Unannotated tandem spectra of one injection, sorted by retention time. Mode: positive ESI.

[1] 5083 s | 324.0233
≤ 10 %: 179.027,282.998,138.001,282.011 | > 10 %: 264.987,264.003,222.977

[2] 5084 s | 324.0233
> 10 %: 306.293,264.146,264.987,280.257,179.024,305.340,282.209,266.036,267.204,209.246,304.018,222.897,178.055,137.158

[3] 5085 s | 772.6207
≤ 10 %: 674.602,754.843,632.662,630.809,712.831,714.653 | > 10 %: 183.996,729.704,631.691,713.637,755.715,730.668,649.603,504.538

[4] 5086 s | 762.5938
≤ 10 %: 745.730,186.076,638.739,744.699,702.631,727.694,663.481,718.928,622.634,524.497 | > 10 %: 184.018,719.632,621.604,184.988

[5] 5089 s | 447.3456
≤ 10 %: 148.992,429.501,389.320,387.184,431.269,167.048 | > 10 %: 289.136,141.062,307.210,85.067,99.088

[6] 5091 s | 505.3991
≤ 10 %: 473.485,461.458,378.335,443.354,374.340,393.294 | > 10 %: 487.510,445.398,497.023,488.517,447.299,417.429,493.874,477.580

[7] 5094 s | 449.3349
≤ 10 %: 419.409,179.038 | > 10 %: 431.342,391.311,290.233,142.168,291.189,389.196,141.122,309.290,432.409,413.470,85.072,421.465

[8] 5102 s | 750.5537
≤ 10 %: 609.621,733.611,365.417,184.137,359.358,691.883 | > 10 %: 390.318,626.728,732.700,364.310,707.561,361.334,387.384,392.308

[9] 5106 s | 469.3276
≤ 10 %: 171.079,287.335,461.076,427.398 | > 10 %: 329.321,451.480,452.514,409.341,460.174,330.367,430.410,439.460,410.406,411.434

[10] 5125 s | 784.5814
≤ 10 %: 601.695,767.617,766.575,726.701,579.637,184.908,643.725,600.698,528.325,185.989,511.544 | > 10 %: 183.981,725.586,724.619

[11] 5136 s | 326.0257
≤ 10 %: 249.250,238.176,283.217,253.255,250.232,263.175,179.143 | > 10 %: 265.919,267.038,268.253,291.336,317.304,154.112,211.171

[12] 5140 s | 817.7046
≤ 10 %: 800.751,186.047,774.679,694.590,676.676,677.642,759.638,561.541,775.641 | > 10 %: 183.982,758.716,799.784,185.009,757.820

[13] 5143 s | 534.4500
≤ 10 %: 491.755 | > 10 %: 516.790,474.689,517.664,476.452,475.556,449.382,477.436,460.418,349.288,473.798,528.600,391.450,499.469

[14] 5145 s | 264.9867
≤ 10 %: 221.992,207.003,247.972,181.024,247.242,248.973 | > 10 %: 222.977,223.978,264.986,224.979

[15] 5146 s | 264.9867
≤ 10 %: 137.086,191.172,205.217,165.195,81.052,225.075,109.115,169.072,151.124 | > 10 %: 247.217,133.149,181.139,223.171,207.214

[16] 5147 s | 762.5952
≤ 10 %: 744.851,378.429,186.124,663.449,745.709,385.271,720.643,703.592,704.382,506.405 | > 10 %: 183.991,719.638,184.979,621.660

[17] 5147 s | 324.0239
≤ 10 %: 179.027 | > 10 %: 264.987,264.003,222.977

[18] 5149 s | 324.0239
> 10 %: 306.267,263.962,305.298,307.306,266.204,265.147,296.352,261.146,154.048,180.155,137.054,207.121,210.260,179.060

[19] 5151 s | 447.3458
≤ 10 %: 148.963,429.354,431.220,83.062,389.300,167.022,430.251,286.920 | > 10 %: 289.108,141.037,307.186,85.032,99.052

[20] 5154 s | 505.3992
≤ 10 %: 420.367,298.931,469.414,459.454,431.331,446.358,361.143,477.955 | > 10 %: 487.448,445.261,488.450,447.344,496.762,497.559

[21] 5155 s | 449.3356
> 10 %: 431.507,141.070,291.076,290.197,391.294,142.120,389.334,309.260,143.037,289.193,308.259,347.374,148.931,432.455

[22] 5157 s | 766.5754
≤ 10 %: 749.661,642.855,748.743,526.444,495.485,708.559,583.681,521.578,493.603,341.362 | > 10 %: 625.628,707.572,183.973,723.586

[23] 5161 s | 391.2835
≤ 10 %: 261.219,373.389,259.223,349.395,294.329 | > 10 %: 279.129,148.956,113.059,166.961,71.047

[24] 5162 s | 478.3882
≤ 10 %: 443.393,383.321,361.428,436.405,447.518 | > 10 %: 460.489,461.421,420.275,418.411,421.161,419.293,349.076,469.366,337.413

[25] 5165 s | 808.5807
≤ 10 %: 750.710,184.064,537.630,535.559,683.881,626.731,791.009,549.537,563.634,509.565,624.949 | > 10 %: 749.664,625.654,748.755

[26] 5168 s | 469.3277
≤ 10 %: 171.062,411.269,430.499,433.826,408.805,423.262,384.209 | > 10 %: 329.328,452.546,451.533,409.428,450.475,439.843,330.307

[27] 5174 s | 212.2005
≤ 10 %: 100.087,141.057,58.090,139.109,176.217 | > 10 %: 194.196,152.109,166.126,140.114,152.954,195.113,126.109,127.163,138.122

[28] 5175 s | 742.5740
≤ 10 %: 502.428,725.638,724.677,600.797,699.678,469.540,480.517,707.705,682.633,685.538,602.245 | > 10 %: 184.018,601.632,683.709

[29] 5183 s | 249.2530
≤ 10 %: 161.161,187.106,133.081,221.240,191.041,207.044,177.094,160.104,176.131,189.073,172.160 | > 10 %: 132.058,118.088,231.213

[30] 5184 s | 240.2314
≤ 10 %: 101.017,154.031,206.172,170.175,134.079,198.073,164.158,132.992 | > 10 %: 181.020,182.022,222.153,180.011,223.187,100.066

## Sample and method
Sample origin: Papio anubis
MS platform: LTQ Orbitrap Velos (Thermo Scientific)
Material: fetal cardiac tissue
Data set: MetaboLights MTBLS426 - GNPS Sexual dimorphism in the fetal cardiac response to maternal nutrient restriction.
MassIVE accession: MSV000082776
